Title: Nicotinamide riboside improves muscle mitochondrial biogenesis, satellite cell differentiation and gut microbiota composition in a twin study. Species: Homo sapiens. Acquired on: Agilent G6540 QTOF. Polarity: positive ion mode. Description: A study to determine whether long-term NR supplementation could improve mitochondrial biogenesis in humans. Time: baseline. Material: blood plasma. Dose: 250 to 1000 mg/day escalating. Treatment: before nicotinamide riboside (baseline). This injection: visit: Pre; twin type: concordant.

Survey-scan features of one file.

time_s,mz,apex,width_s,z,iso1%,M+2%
93,450.296,8.3e2,4,-,-,-
93,301.119,8.0e2,7,-,-,-
93,325.249,7.1e2,2,-,-,-
93,711.099,5.9e2,6,-,-,-
93,72.081,5.6e2,2,-,-,-
93,391.285,5.6e2,9,-,-,-
93,812.613,4.0e2,8,-,-,-
94,60.081,1.0e3,3,-,-,-
94,382.138,9.9e2,5,-,-,-
94,189.075,8.1e2,3,-,-,-
94,434.200,8.0e2,3,-,-,-
94,146.060,7.5e2,4,-,-,-
94,283.129,6.9e2,2,-,-,-
94,557.445,5.5e2,16,-,-,-
94,229.197,5.3e2,2,-,-,-
94,372.272,5.1e2,18,-,-,-
94,546.288,4.9e2,3,-,-,-
94,116.071,4.9e2,12,-,-,-
95,244.190,1.8e3,7,-,-,-
95,506.264,1.4e3,5,1,23,-
95,644.495,6.9e2,16,-,-,-
95,702.540,5.4e2,10,-,-,-
95,659.513,4.5e2,10,-,-,-
95,226.183,1.0e3,5,-,-,-
95,243.134,7.4e2,4,-,-,-
95,243.206,5.1e2,5,-,-,-
95,145.076,4.5e2,6,-,-,-
95,181.169,4.0e2,6,-,-,-
96,347.234,8.3e2,4,-,-,-
96,220.061,8.5e2,4,-,-,-
97,466.294,1.9e3,3,-,-,-
97,104.107,1.5e3,2,-,-,-
97,136.049,6.1e2,6,-,-,-
98,370.210,1.2e3,4,-,-,-
98,540.366,9.4e2,7,-,-,-
98,157.133,4.2e2,7,-,-,-
98,279.131,1.8e3,4,-,-,-
98,301.187,9.0e2,7,-,-,-
98,371.169,8.9e2,2,-,-,-
98,454.328,6.4e2,5,-,-,-
98,110.060,5.8e2,6,-,-,-
98,359.126,4.3e2,6,-,-,-
98,708.495,4.0e2,7,-,-,-
98,271.166,4.0e2,5,-,-,-
99,112.050,2.4e3,3,-,-,-
99,226.178,7.9e2,7,-,-,-
99,171.149,7.8e2,9,-,-,-
99,408.333,4.8e2,6,-,-,-
99,214.182,4.4e2,5,-,-,-
99,688.518,4.3e2,7,-,-,-
100,600.467,1.1e3,44,-,-,-
100,292.155,8.4e2,5,-,-,-
100,59.072,4.7e2,5,-,-,-
100,633.249,4.5e2,4,-,-,-
100,585.227,8.5e2,7,-,-,-
100,425.367,8.0e2,26,-,-,-
100,155.118,5.4e2,25,-,-,-
101,466.328,1.9e3,7,1,30,-
101,285.298,6.6e2,8,-,-,-
101,378.324,5.4e2,12,-,-,-
101,672.522,5.1e2,25,-,-,-
101,408.178,5.0e2,24,-,-,-
101,325.200,4.9e2,5,-,-,-
101,131.117,4.5e2,7,-,-,-
101,410.346,4.1e2,10,-,-,-
101,777.693,1.3e3,4,-,-,-
101,365.342,7.8e2,4,-,-,-
101,199.130,7.6e2,23,-,-,-
101,488.313,4.6e2,3,-,-,-
102,464.312,1.2e3,6,-,-,-
102,79.990,5.1e2,6,-,-,-
103,302.197,1.7e3,4,-,-,-
103,173.082,9.9e2,4,-,-,-
103,351.328,6.7e2,21,-,-,-
103,85.029,5.7e2,2,-,-,-
103,486.295,4.2e2,7,-,-,-
103,289.186,4.1e2,3,-,-,-
103,227.174,1.2e3,31,-,-,-
103,203.064,7.8e2,9,-,-,-
103,245.191,5.4e2,5,-,-,-
103,564.247,5.0e2,4,-,-,-
103,163.042,4.4e2,2,-,-,-
103,251.185,4.4e2,11,-,-,-
104,485.359,1.8e3,4,1,36,-
104,548.275,1.5e3,5,1,25,-
104,105.954,1.4e3,14,-,-,-
104,243.287,9.9e2,7,-,-,-
104,226.181,9.3e2,5,-,-,-
104,267.132,7.8e2,4,-,-,-
104,130.097,5.4e2,5,-,-,-
104,361.275,5.4e2,4,-,-,-
104,90.935,4.7e2,9,-,-,-
104,584.260,4.5e2,13,-,-,-
104,194.118,1.8e3,40,-,-,-
104,154.072,9.2e2,4,-,-,-
104,364.140,4.8e2,12,-,-,-
104,584.268,4.8e2,5,-,-,-
104,351.331,4.6e2,4,-,-,-
104,540.249,4.4e2,4,-,-,-
105,524.275,1.9e3,5,1,35,-
105,339.345,1.6e3,29,-,-,-
105,111.055,5.5e2,10,-,-,-
106,244.191,1.2e3,29,-,-,-
106,282.279,7.8e2,35,-,-,-
106,234.222,6.9e2,5,-,-,-
106,220.121,6.1e2,2,-,-,-
106,181.169,4.3e2,4,-,-,-
106,504.306,1.9e3,5,1,25,-
106,160.134,1.8e3,3,-,-,-
106,534.313,7.9e2,5,-,-,-
106,585.272,6.7e2,7,-,-,-
106,201.159,5.3e2,4,-,-,-
106,193.143,5.2e2,29,-,-,-
106,309.300,4.1e2,15,-,-,-
107,438.299,2.7e3,5,1,29,-
107,462.265,7.6e2,3,1,34,-
107,237.232,5.2e2,18,-,-,-
107,679.511,5.0e2,21,-,-,-
107,142.094,4.6e2,6,-,-,-
107,234.098,4.4e2,17,-,-,-
107,289.290,4.2e2,6,-,-,-
107,496.421,2.0e3,97,-,-,-
107,460.281,6.8e2,4,-,-,-
107,562.345,6.1e2,9,-,-,-
107,272.232,5.4e2,16,-,-,-
108,129.102,1.3e3,5,-,-,-
108,325.150,8.6e2,5,-,-,-
108,702.537,5.6e2,9,-,-,-
108,213.142,5.0e2,6,-,-,-
108,150.128,4.7e2,6,-,-,-
108,176.102,4.5e2,2,-,-,-
109,303.095,2.8e3,4,1,18,-
109,358.093,8.0e2,16,-,-,-
109,184.144,5.1e2,4,-,-,-
109,244.264,4.4e2,12,-,-,-
109,350.326,2.3e3,108,1,25,15
109,264.126,9.5e2,4,-,-,-
109,501.280,5.4e2,7,-,-,-
109,372.346,4.5e2,24,-,-,-
109,601.470,4.2e2,21,-,-,-
109,410.350,4.0e2,8,-,-,-
110,279.170,9.5e2,4,-,-,-
110,307.130,5.8e2,9,-,-,-
110,162.126,5.5e2,9,-,-,-
110,410.344,4.3e2,8,-,-,-
110,710.206,4.1e2,21,-,-,-
111,134.118,1.7e3,3,-,-,-
111,809.585,4.9e2,7,-,-,-
111,347.315,4.7e2,13,-,-,-
111,180.088,9.3e2,4,-,-,-
111,612.324,8.7e2,4,1,30,-
111,531.221,7.5e2,6,-,-,-
111,522.258,4.9e2,6,-,-,-
111,708.503,4.6e2,7,-,-,-
111,463.233,4.3e2,3,-,-,-
111,703.560,4.0e2,4,-,-,-
112,285.298,6.8e2,6,-,-,-
112,181.169,5.4e2,2,-,-,-
112,416.145,5.1e2,4,-,-,-
112,213.195,4.3e2,10,-,-,-
112,364.144,4.0e2,10,-,-,-
112,260.070,1.6e3,3,-,-,-
112,145.134,8.1e2,4,-,-,-
112,214.182,5.1e2,9,-,-,-
112,309.295,4.2e2,7,-,-,-
113,500.276,1.9e3,8,-,-,-
113,287.171,1.4e3,4,-,-,-
113,333.300,7.9e2,28,-,-,-
113,195.148,6.7e2,5,-,-,-
113,337.272,6.7e2,5,-,-,-
113,128.028,6.1e2,3,-,-,-
113,356.190,5.1e2,7,-,-,-
113,290.285,5.1e2,15,-,-,-
113,170.127,4.2e2,4,-,-,-
114,265.116,2.2e3,4,-,-,-
114,181.073,1.0e3,5,-,-,-
114,293.072,7.9e2,5,-,-,-
114,378.328,4.1e2,4,-,-,-
114,408.368,2.6e3,109,-,-,-
114,100.050,1.1e3,3,-,-,-
114,538.353,1.1e3,5,1,44,-
114,658.354,5.2e2,3,1,44,-
114,386.122,4.4e2,11,-,-,-
114,659.515,4.3e2,15,-,-,-
115,476.276,1.4e3,4,-,-,-
115,139.050,1.2e3,5,-,-,-
115,537.535,1.2e3,70,1,56,-
115,243.185,1.1e3,5,-,-,-
115,336.317,1.0e3,16,-,-,-
115,226.181,8.3e2,10,-,-,-
115,382.380,6.4e2,30,-,-,-
115,304.213,6.0e2,9,-,-,-
115,199.126,5.8e2,4,-,-,-
115,198.158,4.2e2,4,-,-,-
115,626.301,2.1e3,4,1,35,-
115,308.295,1.7e3,95,-,-,-
115,311.313,1.2e3,36,-,-,-
115,276.196,1.2e3,18,-,-,-
115,485.357,9.6e2,4,-,-,-
115,210.161,4.6e2,24,-,-,-
115,142.096,4.3e2,7,-,-,-
116,310.085,1.6e3,4,-,-,-
116,530.324,1.2e3,6,1,31,-
116,552.302,4.6e2,4,-,-,-
116,354.340,4.1e2,10,-,-,-
117,299.139,1.5e3,6,-,-,-
117,301.118,8.3e2,8,-,-,-
117,381.336,6.2e2,13,-,-,-
117,551.208,5.0e2,4,-,-,-
117,680.338,4.4e2,7,-,-,-
117,383.397,4.2e2,5,-,-,-
117,313.155,2.0e3,5,-,-,-
117,175.079,8.9e2,4,-,-,-
117,358.092,7.1e2,4,-,-,-
117,243.203,5.6e2,4,-,-,-
117,208.170,4.2e2,7,-,-,-
118,384.347,1.8e3,11,-,-,-
118,564.248,1.7e3,4,1,27,29
118,312.326,1.1e3,7,-,-,-
118,538.350,9.6e2,13,-,-,-
118,570.258,8.9e2,4,-,-,-
118,322.283,7.9e2,22,-,-,-
118,615.182,7.3e2,3,-,-,-
118,133.043,5.8e2,2,-,-,-
118,703.575,4.7e2,3,-,-,-
118,452.279,4.5e2,6,-,-,-
118,288.124,1.3e3,6,-,-,-
118,206.118,1.1e3,5,-,-,-
118,1073.557,9.9e2,4,-,-,-
118,229.199,7.2e2,9,-,-,-
119,1049.561,1.4e3,4,1,48,-
119,1054.594,5.3e2,3,-,-,-
119,364.306,4.9e2,4,-,-,-
120,235.119,7.5e2,4,-,-,-
120,145.985,7.5e2,9,-,-,-
120,169.134,5.2e2,6,-,-,-
120,601.266,2.2e3,7,1,53,-
120,540.248,1.5e3,4,1,30,-
120,395.357,1.3e3,90,-,-,-
120,664.457,1.1e3,96,-,-,-
120,181.133,5.8e2,53,-,-,-
120,601.210,5.3e2,7,-,-,-
120,585.271,4.1e2,5,-,-,-
121,176.103,2.3e3,2,-,-,-
121,174.124,2.0e3,4,1,16,-
121,1025.559,8.5e2,5,1,66,-
121,780.555,5.1e2,12,-,-,-
121,675.676,4.1e2,13,-,-,-
122,149.071,2.6e3,5,-,-,-
122,546.255,7.2e2,9,-,-,-
122,358.088,7.1e2,5,-,-,-
122,150.073,5.9e2,3,-,-,-
122,364.141,5.2e2,4,-,-,-
122,365.342,4.9e2,10,-,-,-
122,591.183,4.6e2,4,-,-,-
122,361.272,4.4e2,4,-,-,-
122,983.607,1.6e3,5,1,49,-
122,398.078,1.1e3,3,-,-,-
122,155.117,4.9e2,4,-,-,-
123,228.032,2.8e3,4,1,10,-
123,534.316,2.3e3,6,1,38,-
123,1007.607,7.1e2,5,1,50,-
123,309.301,6.7e2,6,-,-,-
123,162.127,6.1e2,12,-,-,-
123,172.097,5.7e2,15,-,-,-
123,378.324,8.0e2,21,-,-,-
123,688.521,4.8e2,31,-,-,-
123,358.202,4.0e2,7,-,-,-
124,522.258,1.4e3,9,-,-,-
124,301.138,1.0e3,6,-,-,-
124,180.102,9.4e2,7,-,-,-
124,981.593,9.0e2,5,1,82,-
124,644.494,7.8e2,15,-,-,-
124,168.123,6.5e2,28,-,-,-
124,536.334,6.5e2,5,-,-,-
124,961.628,6.2e2,4,1,57,-
124,963.641,4.7e2,3,-,-,-
124,188.127,4.0e2,5,-,-,-
125,247.109,1.2e3,5,-,-,-
125,147.076,1.0e3,4,-,-,-
125,386.192,5.3e2,5,-,-,-
125,84.044,4.8e2,6,-,-,-
125,248.093,2.5e3,4,-,-,-
125,378.178,2.3e3,5,1,20,-
125,411.077,1.1e3,4,-,-,-
125,518.263,6.8e2,6,-,-,-
125,959.609,6.7e2,5,1,63,-
125,376.162,6.7e2,2,-,-,-
125,296.161,6.6e2,4,-,-,-
126,151.096,2.5e3,69,-,-,-
126,129.066,1.2e3,5,-,-,-
126,312.160,5.5e2,13,-,-,-
126,139.050,5.3e2,10,-,-,-
126,323.173,4.8e2,5,-,-,-
126,352.319,4.7e2,7,-,-,-
126,413.075,4.5e2,4,-,-,-
126,325.201,4.3e2,7,-,-,-
126,285.297,8.1e2,6,-,-,-
126,136.076,7.4e2,5,-,-,-
126,540.127,7.1e2,5,-,-,-
126,251.185,4.0e2,7,-,-,-
127,126.066,1.8e3,4,-,-,-
127,333.302,5.6e2,5,-,-,-
127,300.207,4.2e2,4,-,-,-
127,142.098,4.2e2,3,-,-,-
128,957.590,1.0e3,4,1,28,-
128,656.311,7.0e2,4,-,-,-
128,242.224,5.1e2,6,-,-,-
128,237.234,5.0e2,5,-,-,-
128,290.197,4.2e2,4,-,-,-
128,485.359,4.1e2,5,-,-,-
128,174.124,1.7e3,4,-,-,-
128,977.561,1.0e3,6,1,89,-
128,283.203,9.8e2,6,-,-,-
128,300.156,6.5e2,4,-,-,-
128,283.177,4.3e2,18,-,-,-
128,567.179,4.3e2,5,-,-,-
128,408.330,4.1e2,16,-,-,-
129,516.247,1.5e3,5,1,25,-
129,203.066,7.5e2,6,-,-,-
129,166.072,7.1e2,5,-,-,-
129,565.566,6.9e2,68,-,-,-
129,498.338,6.4e2,4,-,-,-
129,214.182,5.0e2,7,-,-,-
129,349.244,5.0e2,4,-,-,-
129,999.540,4.9e2,2,-,-,-
129,111.055,4.5e2,12,-,-,-
129,955.577,2.8e3,4,1,71,-
129,333.144,2.2e3,4,1,23,-
129,357.687,1.5e3,5,2,70,-
129,523.256,5.4e2,4,-,-,-
129,577.211,4.2e2,5,-,-,-
130,227.175,1.4e3,27,-,-,-
130,195.149,5.9e2,6,-,-,-
130,337.273,5.9e2,4,-,-,-
130,243.207,5.4e2,12,-,-,-
130,171.148,4.1e2,6,-,-,-
131,697.338,2.7e3,5,1,25,15
131,365.342,7.8e2,7,-,-,-
131,136.050,5.0e2,5,-,-,-
131,584.261,4.1e2,6,-,-,-
131,144.102,2.7e3,4,-,-,-
131,931.578,1.6e3,3,1,42,-
131,953.557,1.1e3,4,-,-,-
131,428.383,6.4e2,44,-,-,-
131,929.564,5.8e2,3,-,-,-
131,242.220,4.9e2,7,-,-,-
131,385.349,4.6e2,4,-,-,-
131,145.075,4.5e2,6,-,-,-
132,245.187,1.6e3,5,1,26,-
132,346.087,8.4e2,5,-,-,-
132,492.249,7.5e2,5,-,-,-
132,322.284,7.2e2,9,-,-,-
132,436.284,5.6e2,6,-,-,-
132,780.552,4.1e2,9,-,-,-
133,498.258,1.5e3,4,1,29,-
133,318.180,1.1e3,3,-,-,-
133,907.578,8.6e2,4,1,45,-
133,394.169,7.2e2,2,-,-,-
133,230.139,6.9e2,5,-,-,-
133,257.222,6.7e2,18,-,-,-
133,59.060,4.6e2,11,-,-,-
133,141.102,4.2e2,9,-,-,-
133,347.318,4.0e2,7,-,-,-
133,224.076,9.5e2,2,-,-,-
133,131.161,7.0e2,3,-,-,-
134,154.098,6.0e2,5,-,-,-
134,523.360,5.7e2,6,-,-,-
134,309.297,5.6e2,24,-,-,-
134,319.185,4.4e2,4,-,-,-
134,533.295,4.2e2,5,-,-,-
134,122.054,8.8e2,9,-,-,-
134,224.128,8.7e2,5,-,-,-
134,168.123,6.5e2,17,-,-,-
134,312.156,5.8e2,7,-,-,-
134,199.128,5.3e2,10,-,-,-
134,786.596,4.0e2,16,-,-,-
135,271.093,2.7e3,4,-,-,-
135,497.423,7.6e2,31,-,-,-
135,282.277,7.2e2,6,-,-,-
135,364.308,4.9e2,5,-,-,-
136,680.341,1.6e3,5,1,47,-
136,658.358,9.5e2,4,1,50,-
136,391.339,6.2e2,9,-,-,-
136,60.081,5.0e2,4,-,-,-
136,300.199,4.8e2,12,-,-,-
136,372.272,4.6e2,13,-,-,-
136,243.204,4.5e2,6,-,-,-
136,452.277,1.7e3,5,1,27,-
136,193.144,5.4e2,4,-,-,-
136,484.301,4.2e2,5,-,-,-
137,239.149,7.4e2,12,-,-,-
137,90.091,6.6e2,6,-,-,-
137,474.261,6.0e2,6,-,-,-
137,257.224,5.2e2,5,-,-,-
137,528.427,4.7e2,9,-,-,-
137,213.196,4.2e2,11,-,-,-
137,289.293,4.1e2,9,-,-,-
137,484.405,4.0e2,5,-,-,-
137,347.313,4.0e2,20,-,-,-
